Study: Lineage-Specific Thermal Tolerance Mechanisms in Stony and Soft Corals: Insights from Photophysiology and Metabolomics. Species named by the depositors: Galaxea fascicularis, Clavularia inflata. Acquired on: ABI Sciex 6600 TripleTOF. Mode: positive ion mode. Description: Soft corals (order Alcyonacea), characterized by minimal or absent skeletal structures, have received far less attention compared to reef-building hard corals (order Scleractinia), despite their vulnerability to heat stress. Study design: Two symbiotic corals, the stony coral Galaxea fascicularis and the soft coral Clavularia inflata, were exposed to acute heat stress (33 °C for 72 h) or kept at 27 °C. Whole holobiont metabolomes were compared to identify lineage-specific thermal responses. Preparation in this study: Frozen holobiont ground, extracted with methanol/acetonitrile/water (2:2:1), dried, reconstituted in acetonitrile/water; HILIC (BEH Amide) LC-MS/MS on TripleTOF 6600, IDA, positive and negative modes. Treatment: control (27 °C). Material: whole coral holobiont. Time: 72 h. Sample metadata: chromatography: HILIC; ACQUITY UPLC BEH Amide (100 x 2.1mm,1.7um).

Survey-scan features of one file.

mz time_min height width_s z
349.237 1.62 8.4e7 8 1
257.190 1.62 2.4e7 9 1
528.317 1.62 2.4e7 8 1
533.272 1.62 1.6e7 10 1
351.253 1.63 8.4e7 8 1
259.206 1.63 1.9e7 8 1
367.284 1.70 1.9e7 5 1
546.400 1.73 3.5e7 7 1
568.382 1.73 1.9e7 7 1
533.272 1.89 1.9e7 7 1
349.237 1.90 7.6e7 7 1
257.190 1.90 2.4e7 7 1
528.317 1.90 1.9e7 7 1
800.603 1.91 3.7e8 16 1
118.123 1.91 1.1e8 2 1
766.618 1.91 3.8e7 7 1
351.253 1.91 2.7e7 7 1
768.590 1.92 6.5e7 22 1
598.429 1.93 3.9e7 8 1
118.123 1.95 4.5e8 3 1
242.117 1.95 1.7e7 8 -
100.112 1.96 4.5e7 4 1
614.206 1.96 3.5e7 9 -
576.447 1.96 2.8e7 7 1
198.079 1.97 2.3e9 7 1
126.055 1.97 3.9e7 6 -
119.126 1.97 3.5e7 7 1
417.134 1.97 3.1e7 9 1
236.035 1.97 3.0e7 9 1
315.195 1.98 2.3e8 7 1
220.061 1.98 7.4e7 9 -
609.250 1.98 2.0e7 6 1
401.158 2.01 2.1e7 8 1
584.413 2.01 1.7e7 8 1
84.044 2.02 4.5e7 8 1
100.112 2.02 3.4e7 4 -
710.557 2.02 1.9e7 5 1
144.066 2.02 1.9e7 9 1
136.087 2.02 1.8e7 20 1
204.087 2.03 2.1e8 9 1
570.398 2.03 1.1e8 5 1
138.055 2.03 7.5e7 9 1
548.416 2.03 7.3e7 5 1
186.076 2.03 5.5e7 10 1
126.055 2.03 4.7e7 5 1
154.053 2.03 2.5e7 6 -
812.616 2.06 2.4e7 9 1
361.245 2.12 6.4e7 10 1
828.611 2.14 2.6e7 12 1
732.614 2.14 2.1e7 11 1
939.547 2.17 4.7e7 3 1
705.586 2.18 1.8e7 11 -
256.300 2.26 7.9e7 3 1
679.570 2.26 1.7e7 11 -
522.379 2.27 2.0e7 4 1
878.568 2.28 5.3e7 4 1
228.269 2.30 6.5e7 3 1
872.603 2.31 3.2e8 3 1
496.363 2.34 5.2e7 4 1
88.514 2.34 4.0e7 3 -
810.638 2.34 2.1e7 5 1
796.621 2.36 9.1e8 5 1
794.605 2.36 4.0e7 7 1
184.073 2.36 3.9e7 6 1
818.603 2.36 3.5e7 6 1
88.625 2.36 2.1e7 5 -
782.605 2.37 2.1e8 5 1
820.571 2.37 4.6e7 3 1
768.590 2.38 1.7e8 5 1
752.558 2.38 3.1e7 7 1
822.585 2.38 2.0e7 4 1
808.621 2.38 1.7e7 6 1
800.603 2.39 1.1e9 4 1
88.956 2.39 5.1e7 3 -
89.068 2.39 2.7e7 3 -
482.395 2.39 1.6e7 4 1
810.599 2.42 2.8e7 3 1
772.572 2.42 1.9e7 3 1
454.364 2.45 2.1e7 3 1
274.274 2.47 2.5e8 3 1
812.616 2.47 5.8e7 4 1
732.614 2.47 5.1e7 6 1
758.629 2.47 2.7e7 6 1
760.645 2.47 2.2e7 7 1
842.589 2.48 1.9e7 4 1
744.615 2.48 1.6e7 7 1
704.582 2.49 1.1e8 5 1
730.598 2.49 5.0e7 8 1
776.582 2.49 1.8e7 5 1
828.611 2.50 4.3e7 5 1
718.597 2.50 2.5e7 7 1
728.582 2.50 1.9e7 8 1
286.310 2.50 1.7e7 3 -
692.582 2.51 6.8e7 5 1
716.583 2.51 4.2e7 7 1
679.282 2.51 2.0e7 4 -
694.597 2.52 8.2e7 6 1
702.567 2.52 6.1e7 7 1
706.597 2.52 4.4e7 7 1
690.566 2.52 3.0e7 6 1
714.567 2.52 2.0e7 5 1
700.551 2.52 1.8e7 7 1
710.629 2.53 5.3e7 7 1
676.551 2.53 3.2e7 7 1
680.582 2.55 1.3e8 5 1
678.567 2.55 1.2e8 5 1
696.613 2.55 1.2e8 5 1
664.552 2.55 7.3e7 5 1
708.613 2.55 4.0e7 6 1
722.629 2.55 1.6e7 7 1
682.598 2.56 3.3e8 5 1
666.567 2.56 1.5e8 6 1
726.566 2.56 2.6e7 5 1
648.520 2.56 1.9e7 6 1
668.582 2.57 3.5e8 5 1
650.536 2.57 8.8e7 5 1
181.028 2.57 2.1e7 15 -
116.107 2.57 1.8e7 2 -
74.287 2.57 1.6e7 5 -
654.567 2.58 5.7e8 5 1
688.551 2.58 3.5e7 6 1
636.522 2.58 3.4e7 5 1
72.730 2.58 2.7e7 3 -
640.551 2.59 4.1e8 5 1
652.551 2.59 2.1e8 5 1
184.064 2.59 1.6e8 5 1
624.520 2.59 1.0e8 5 1
698.535 2.59 3.0e7 3 1
71.173 2.59 1.9e7 5 -
196.064 2.60 2.2e8 5 1
165.051 2.60 5.1e7 14 -
116.107 2.60 4.8e7 3 1
674.536 2.60 4.3e7 4 1
140.002 2.60 3.4e7 15 -
104.107 2.60 2.5e7 6 1
622.504 2.60 2.3e7 3 1
124.024 2.60 1.7e7 12 1
626.536 2.61 4.8e8 4 1
638.536 2.61 2.0e8 5 1
776.639 2.61 2.2e7 7 1
142.035 2.61 2.0e7 14 1
282.191 2.62 1.1e9 3 1
612.520 2.62 1.2e8 5 1
287.146 2.62 3.0e7 3 -
303.120 2.62 3.0e7 3 -
636.499 2.62 2.6e7 3 1
296.207 2.62 1.9e7 3 -
127.087 2.62 1.6e7 11 1
464.262 2.63 2.3e7 3 -
633.452 2.64 5.9e7 4 1
393.224 2.64 5.9e7 3 1
974.584 2.64 5.2e7 4 1
748.608 2.64 3.8e7 5 1
359.258 2.64 3.6e7 4 1
598.505 2.64 3.0e7 4 1
331.227 2.64 2.5e7 6 1
979.539 2.64 2.1e7 4 1
635.467 2.65 7.6e7 3 1
976.598 2.65 6.7e7 3 1
981.553 2.65 2.8e7 4 1
722.593 2.65 2.3e7 6 1
333.242 2.67 7.6e7 5 1
720.578 2.67 3.8e7 5 1
694.562 2.67 3.2e7 6 1
682.562 2.67 2.0e7 9 -
401.156 2.68 9.4e7 3 1
609.452 2.68 7.6e7 4 1
950.583 2.68 6.4e7 4 1
607.436 2.68 4.0e7 3 1
948.568 2.68 3.9e7 3 1
668.546 2.68 2.1e7 8 1
335.258 2.68 1.8e7 5 1
953.524 2.68 1.7e7 4 1
955.538 2.69 3.5e7 3 1
611.467 2.69 2.8e7 5 1
710.593 2.69 1.9e7 7 1
696.577 2.70 3.3e7 7 1
708.578 2.71 1.6e7 7 1
456.405 2.72 2.6e7 4 1
440.277 2.74 2.2e7 3 1
136.062 2.75 4.8e7 5 1
212.059 2.77 1.9e8 5 1
450.358 2.80 2.9e7 3 1
428.374 2.83 5.4e7 3 1
137.046 2.86 4.5e8 2 1
137.046 2.89 9.4e8 3 1
644.453 2.89 2.7e8 3 1
400.342 2.89 6.9e7 3 1
335.183 2.90 2.0e7 3 -
348.287 2.90 1.6e7 3 -
347.145 2.94 2.8e7 5 1
562.374 3.01 4.1e9 4 1
578.369 3.01 2.7e7 4 1
568.340 3.01 2.0e7 3 1
239.187 3.03 1.9e7 3 1
518.406 3.04 2.9e7 3 1
494.361 3.04 2.1e7 3 1
480.345 3.06 1.6e7 3 1
333.129 3.07 6.3e7 4 1
466.329 3.08 1.6e8 3 1
490.374 3.10 2.3e8 3 1
665.267 3.11 3.0e7 12 -
679.283 3.11 2.7e7 11 1
568.340 3.11 2.1e7 3 1
594.364 3.13 2.0e7 7 1
524.408 3.17 1.6e7 4 1
510.392 3.20 4.7e8 3 1
532.374 3.20 1.6e7 3 1
522.392 3.21 2.4e7 3 1
578.369 3.21 2.1e7 5 1
496.376 3.23 7.8e7 3 1
396.359 3.26 1.6e8 5 1
482.361 3.26 3.1e7 3 1
351.301 3.26 2.1e7 5 1
208.133 3.28 2.6e7 4 1
468.345 3.30 3.0e7 3 1
182.140 3.33 5.5e7 3 1
239.187 3.33 4.6e7 3 1
394.343 3.33 2.3e7 5 1
140.002 3.35 2.9e7 16 -
140.002 3.44 3.3e7 5 -
142.035 3.44 1.7e7 21 -
374.290 3.45 2.1e7 3 1
140.002 3.47 3.3e7 3 -
124.025 3.47 1.7e7 9 -
276.108 3.48 4.7e7 4 1
202.108 3.55 2.0e7 4 1
124.039 3.56 2.0e7 3 1
124.025 3.58 1.9e7 5 -
382.281 3.61 2.7e7 4 1
566.382 3.63 2.4e7 3 1
443.385 3.64 1.2e8 3 1
174.113 3.67 4.8e7 7 1
429.369 3.67 2.4e7 3 1
138.055 3.70 1.8e8 4 1
415.353 3.72 8.2e7 3 1
231.145 3.74 4.1e8 3 1
321.276 3.78 1.4e8 5 1
180.150 3.78 5.3e7 5 1
84.081 3.78 2.4e7 4 1
142.035 3.79 2.2e7 15 -
124.024 3.79 1.9e7 13 -
160.133 3.80 1.5e8 3 1
193.089 3.85 4.7e7 4 1
131.070 3.85 2.7e7 4 1
174.112 3.86 1.8e9 4 1
382.379 3.86 9.8e7 9 1
196.094 3.86 2.8e7 4 1
347.218 3.87 2.6e7 3 1
142.086 3.87 1.9e7 4 1
540.219 3.91 1.8e7 17 1
124.024 3.94 2.2e7 13 -
198.079 3.99 4.9e8 3 1
168.069 3.99 7.1e7 3 1
395.152 3.99 4.3e7 3 1
417.134 3.99 3.8e7 3 1
614.206 3.99 3.7e7 3 1
220.061 3.99 3.3e7 4 1
217.130 4.00 1.0e8 3 1
158.081 4.00 9.7e7 5 1
246.170 4.01 3.0e7 7 1
143.129 4.01 2.2e7 3 -
367.212 4.03 2.1e7 4 1
327.214 4.05 2.3e7 4 1
170.140 4.06 9.0e8 4 1
143.129 4.06 3.0e8 4 1
84.081 4.06 9.3e7 4 1
174.112 4.18 4.3e8 4 1
118.123 4.21 3.3e7 5 1
124.024 4.23 3.0e7 11 -
232.154 4.29 4.2e8 3 1
254.161 4.30 2.7e7 3 1
142.086 4.30 2.3e7 5 1
160.097 4.31 9.7e8 4 1
187.155 4.33 2.3e7 3 1
158.118 4.38 2.1e9 5 1
315.228 4.38 3.8e7 3 1
180.099 4.39 3.1e7 4 1
162.076 4.44 4.1e7 5 1
124.024 4.44 3.1e7 13 -
132.102 4.49 8.5e7 4 1
275.196 4.50 1.6e7 3 1
144.102 4.51 1.7e9 4 1
287.196 4.51 2.2e8 3 1
166.084 4.51 7.8e7 4 1
309.178 4.51 7.6e7 3 1
140.002 4.52 6.7e7 62 -
261.181 4.52 3.9e7 4 1
283.163 4.52 1.7e7 3 1
118.086 4.53 3.0e8 4 1
130.086 4.55 2.2e7 3 1
181.028 4.58 3.7e7 75 -
98.975 4.58 1.6e7 19 -
165.051 4.59 8.9e7 82 -
116.107 4.59 3.3e7 4 1
140.002 4.60 7.7e7 16 -
142.035 4.60 3.9e7 61 1
124.024 4.60 3.7e7 17 1
104.107 4.61 1.2e9 11 1
105.110 4.61 6.6e7 4 1
218.139 4.62 3.5e7 4 1
121.032 4.64 1.9e7 3 -
116.107 4.65 1.9e7 4 -
144.102 4.69 2.6e7 11 -
138.055 4.73 4.3e7 3 1
162.076 4.78 9.4e7 6 1
341.168 4.84 2.1e8 12 -
243.170 4.84 2.5e7 3 1
263.197 4.85 3.3e7 7 1
160.097 4.88 7.7e9 11 1
330.171 4.88 3.2e7 5 2
250.626 4.88 2.6e7 3 2
161.094 4.88 2.6e7 11 -
338.160 4.88 1.9e7 4 2
319.186 4.89 1.2e9 5 1
88.076 4.89 5.4e7 6 -
478.276 4.89 2.3e7 3 1
258.615 4.89 2.1e7 4 2
174.112 4.91 6.0e7 8 1
114.091 4.91 2.8e7 3 -
342.172 4.93 3.2e7 12 1
332.229 4.96 5.1e7 4 1
88.076 4.96 3.3e7 4 -
114.091 4.97 2.8e7 7 1
229.155 4.97 2.2e7 4 1
173.140 4.99 2.1e8 5 1
157.097 4.99 4.6e7 4 1
182.079 5.00 1.0e8 15 1
198.053 5.00 3.0e7 9 1
82.065 5.00 2.4e7 2 1
146.081 5.02 7.2e8 8 1
100.076 5.02 7.7e7 5 1
162.112 5.02 2.2e7 3 1
241.155 5.03 1.1e8 4 1
204.123 5.04 4.8e8 4 1
144.102 5.04 1.6e7 12 1
243.170 5.06 1.1e9 4 1
197.165 5.06 1.8e7 4 1
176.128 5.08 6.4e7 3 1
303.155 5.08 4.5e7 4 1
160.107 5.11 1.5e8 4 1
289.176 5.13 3.8e7 3 1
174.124 5.16 6.1e9 5 1
175.121 5.16 6.0e7 5 1
217.155 5.21 2.6e7 3 1
174.113 5.22 1.6e8 3 1
160.097 5.23 1.2e9 7 1
162.076 5.24 5.4e8 6 1
143.082 5.25 2.1e7 5 -
185.092 5.28 1.5e9 4 1
248.149 5.28 3.1e7 4 1
100.076 5.28 3.1e7 3 -
162.112 5.29 2.3e9 4 1
144.102 5.29 3.7e7 4 1
313.124 5.33 4.3e7 4 1
458.198 5.33 3.7e7 4 1
184.058 5.33 1.8e7 11 1
146.081 5.34 1.8e9 5 1
100.076 5.34 3.3e8 5 -
277.089 5.34 2.5e8 5 1
82.065 5.34 1.1e8 5 1
228.171 5.34 8.1e7 5 1
128.071 5.34 6.9e7 9 1
335.106 5.34 3.5e7 4 1
201.160 5.34 2.9e7 5 1
293.063 5.34 2.8e7 5 1
156.102 5.34 2.3e7 5 1
182.079 5.35 3.1e7 5 1
236.149 5.39 1.9e8 3 1
200.103 5.39 6.3e7 5 1
258.131 5.39 2.6e7 4 1
176.128 5.48 3.1e9 4 1
146.118 5.48 5.8e7 4 1
275.160 5.48 3.2e7 4 1
228.171 5.50 2.3e8 4 1
160.108 5.50 3.7e7 4 1
159.076 5.51 3.1e7 11 1
200.103 5.55 2.5e7 5 -
187.108 5.56 7.1e7 6 1
303.155 5.59 2.1e9 4 1
170.118 5.59 1.7e7 4 1
156.102 5.60 9.9e7 4 1
204.134 5.63 2.8e7 17 -
192.123 5.64 3.0e8 4 1
198.053 5.64 3.2e7 7 1
203.139 5.65 4.6e7 4 1
155.082 5.66 5.9e7 4 1
176.875 5.69 4.5e7 8 -
198.149 5.70 6.7e7 5 1
166.086 5.72 2.2e9 4 1
144.102 5.72 8.8e7 4 1
158.118 5.75 8.6e7 4 1
100.076 5.75 1.8e7 4 -
146.118 5.76 6.0e7 3 1
132.102 5.78 2.4e9 5 1
176.128 5.78 2.8e8 4 1
133.105 5.81 1.6e8 5 1
104.107 5.81 2.4e7 9 -
162.112 5.82 3.3e9 4 1
103.039 5.82 5.1e7 4 1
